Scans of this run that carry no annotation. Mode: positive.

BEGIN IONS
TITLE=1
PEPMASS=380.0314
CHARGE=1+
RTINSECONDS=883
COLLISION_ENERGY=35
311.922 100
END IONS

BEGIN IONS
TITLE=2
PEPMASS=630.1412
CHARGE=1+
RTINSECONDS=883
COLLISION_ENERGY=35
222.998 27
384.286 25
384.922 31
416.350 26
464.830 100
506.071 25
531.503 61
548.731 27
611.382 42
612.497 65
END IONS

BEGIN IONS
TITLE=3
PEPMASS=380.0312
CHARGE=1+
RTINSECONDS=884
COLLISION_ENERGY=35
311.982 100
END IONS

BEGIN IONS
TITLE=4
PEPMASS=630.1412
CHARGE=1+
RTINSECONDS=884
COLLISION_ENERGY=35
383.273 24
384.945 100
417.364 27
436.409 54
464.987 52
526.846 35
531.565 20
595.229 23
611.528 22
612.381 52
END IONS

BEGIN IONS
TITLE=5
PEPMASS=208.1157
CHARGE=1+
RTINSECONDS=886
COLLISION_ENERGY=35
134.177 17
138.137 24
151.079 30
152.187 33
166.127 12
167.030 100
180.102 15
184.998 18
190.065 53
191.078 13
END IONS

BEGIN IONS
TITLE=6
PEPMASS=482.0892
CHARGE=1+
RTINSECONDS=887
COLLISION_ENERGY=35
270.195 19
317.055 5
335.317 5
367.256 5
384.911 100
400.205 7
413.788 11
425.368 6
464.295 35
465.194 8
END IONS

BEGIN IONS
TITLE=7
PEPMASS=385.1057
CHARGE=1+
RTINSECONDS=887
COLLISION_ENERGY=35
146.104 9
223.047 100
352.131 4
367.025 7
END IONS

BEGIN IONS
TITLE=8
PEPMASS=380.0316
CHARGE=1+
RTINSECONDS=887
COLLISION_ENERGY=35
311.967 100
END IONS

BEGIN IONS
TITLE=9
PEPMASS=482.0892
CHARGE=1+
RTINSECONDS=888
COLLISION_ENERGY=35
383.066 12
384.890 100
400.890 14
440.903 14
450.117 13
455.783 14
463.693 23
464.525 53
465.308 90
473.238 19
END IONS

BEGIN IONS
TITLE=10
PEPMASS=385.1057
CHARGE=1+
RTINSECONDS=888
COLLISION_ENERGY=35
146.130 9
223.070 100
352.111 5
367.073 6
END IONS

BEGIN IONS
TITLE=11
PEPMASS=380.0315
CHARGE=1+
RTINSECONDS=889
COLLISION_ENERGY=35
311.939 100
END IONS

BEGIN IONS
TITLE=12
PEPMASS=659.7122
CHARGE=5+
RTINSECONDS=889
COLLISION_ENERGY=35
391.196 51
490.247 46
625.935 80
649.128 74
697.809 100
727.129 94
752.203 78
840.205 81
874.017 37
935.933 61
END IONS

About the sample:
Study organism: Brassica oleracea var. capitata
MS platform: LTQ-FT (Thermo Fisher Scientific)
This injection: tissue: leaf; cultivar: Hatukoi; organism: Brassica oleracea var. capitata
Title: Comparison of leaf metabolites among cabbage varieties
